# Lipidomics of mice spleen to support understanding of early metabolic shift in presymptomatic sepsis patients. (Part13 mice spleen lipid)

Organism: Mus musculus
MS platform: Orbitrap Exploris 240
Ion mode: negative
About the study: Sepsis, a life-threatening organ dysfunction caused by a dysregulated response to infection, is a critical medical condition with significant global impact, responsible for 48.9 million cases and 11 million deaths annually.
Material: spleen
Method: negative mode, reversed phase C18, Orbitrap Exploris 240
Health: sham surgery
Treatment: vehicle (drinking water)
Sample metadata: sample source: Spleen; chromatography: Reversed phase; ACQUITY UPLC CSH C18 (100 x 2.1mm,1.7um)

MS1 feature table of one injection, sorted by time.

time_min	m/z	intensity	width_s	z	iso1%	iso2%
15.41	1423.965	4.1e5	5	1	91	41
15.41	1445.947	1.1e5	5	1	85	-
15.42	224.027	1.6e5	3	-	-	-
15.42	297.047	1.4e5	4	-	-	-
15.42	225.025	1.1e5	4	-	-	-
15.44	1471.962	4.6e5	5	1	84	-
15.48	1475.995	5.4e5	5	1	93	44
15.48	1497.977	1.1e5	5	1	76	-
15.58	223.028	6.4e5	5	-	-	-
15.65	1425.980	1.7e5	6	1	79	38
15.67	1451.996	6.3e5	5	1	94	45
15.67	1473.978	2.3e5	5	1	77	-
15.69	1478.011	2.9e5	5	1	97	46
15.87	1427.995	1.2e5	5	1	66	32
15.89	1454.011	1.2e5	5	1	87	45
16.42	226.966	1.9e5	269	-	-	-
16.42	362.941	1.5e5	174	-	-	-
16.43	207.837	1.4e5	65	-	-	-
16.43	205.840	1.4e5	87	-	-	-
16.67	493.242	1.5e5	85	-	-	-
16.87	491.359	1.5e5	241	-	-	-
16.87	919.708	1.1e5	11	1	75	40
18.18	377.273	1.3e5	321	-	-	-
18.42	502.138	1.6e5	296	-	-	-
19.05	393.171	1.0e5	226	-	-	-
19.10	261.892	1.8e5	299	-	-	-
19.20	263.889	1.3e5	239	-	-	-
20.06	379.156	1.1e5	238	-	-	-
20.31	298.887	9.8e4	184	-	-	-
20.44	240.929	1.2e5	142	-	-	-
20.54	595.859	1.1e5	81	-	-	-
20.62	333.938	2.4e5	164	-	-	-
20.62	401.925	1.6e5	159	-	-	-
20.62	391.897	1.0e5	136	-	-	-
20.65	265.951	2.0e5	210	-	-	-
20.77	394.891	1.1e5	14	-	-	-
20.79	323.909	1.3e5	208	-	-	-
20.85	296.890	1.4e5	208	-	-	-
20.85	527.872	1.0e5	44	-	-	-
20.92	299.919	1.2e5	190	-	-	-
20.93	231.932	2.1e5	250	-	-	-
20.96	238.932	3.5e5	114	-	-	-
20.96	537.901	1.6e5	92	-	-	-
20.96	469.913	1.6e5	109	-	-	-
20.97	306.919	4.1e5	181	-	-	-
20.97	374.906	3.0e5	101	-	-	-
20.97	308.917	1.3e5	96	-	-	-
20.97	444.891	1.0e5	39	-	-	-
20.99	510.881	3.5e5	40	1	9	29
20.99	442.894	3.1e5	94	-	-	-
20.99	578.869	3.0e5	59	1	13	42
20.99	646.856	2.7e5	10	-	-	-
20.99	714.843	2.3e5	9	-	-	-
20.99	730.821	1.4e5	9	1	54	36
20.99	673.874	1.4e5	33	-	-	-
20.99	352.911	1.1e5	7	-	-	-
21.00	782.830	2.0e5	6	-	-	-
21.00	215.868	1.8e5	6	-	-	-
21.00	662.832	1.7e5	9	-	-	-
21.00	605.888	1.4e5	97	-	-	-
21.00	809.846	1.3e5	5	-	-	-
21.00	918.805	1.2e5	7	-	-	-
21.00	760.836	1.2e5	5	-	-	-
21.00	624.862	1.1e5	5	-	-	-
21.00	317.951	9.9e4	9	-	-	-
21.01	371.901	3.7e5	7	-	-	-
21.01	203.087	3.4e5	9	-	-	-
21.01	643.850	2.2e5	6	-	-	-
21.01	507.876	2.2e5	8	-	-	-
21.01	575.863	1.9e5	5	-	-	-
21.01	711.838	1.8e5	7	-	-	-
21.01	779.824	1.7e5	5	-	-	-
21.01	239.949	1.6e5	3	-	-	-
21.01	847.812	1.4e5	5	-	-	-
21.01	352.853	1.3e5	2	-	-	-
21.01	850.818	1.3e5	7	-	-	-
21.01	906.840	1.2e5	7	-	-	-
21.01	974.827	1.1e5	5	-	-	-
21.01	624.803	1.1e5	5	-	-	-
21.01	557.834	1.1e5	5	-	-	-
21.01	488.828	1.0e5	4	-	-	-
21.02	724.872	6.8e5	6	1	13	-
21.02	604.871	5.4e5	5	-	-	-
21.02	792.859	5.4e5	5	1	13	-
21.02	566.903	4.3e5	7	1	24	-
21.02	740.846	3.8e5	5	-	-	-
21.02	468.896	3.8e5	5	-	-	-
21.02	439.888	3.2e5	7	-	-	-
21.02	367.906	2.8e5	132	-	-	-
21.02	343.995	2.6e5	12	-	-	-
21.02	876.822	2.3e5	6	1	40	-
21.02	996.823	1.9e5	3	-	-	-
21.02	838.853	1.9e5	7	-	-	-
21.02	400.909	1.8e5	6	-	-	-
21.02	435.894	1.7e5	47	-	-	-
21.02	503.881	1.6e5	17	-	-	-
21.02	915.799	1.3e5	5	1	70	-
21.02	688.833	1.2e5	6	-	-	-
21.02	719.860	1.2e5	6	-	-	-
21.02	1064.812	1.1e5	6	-	-	-
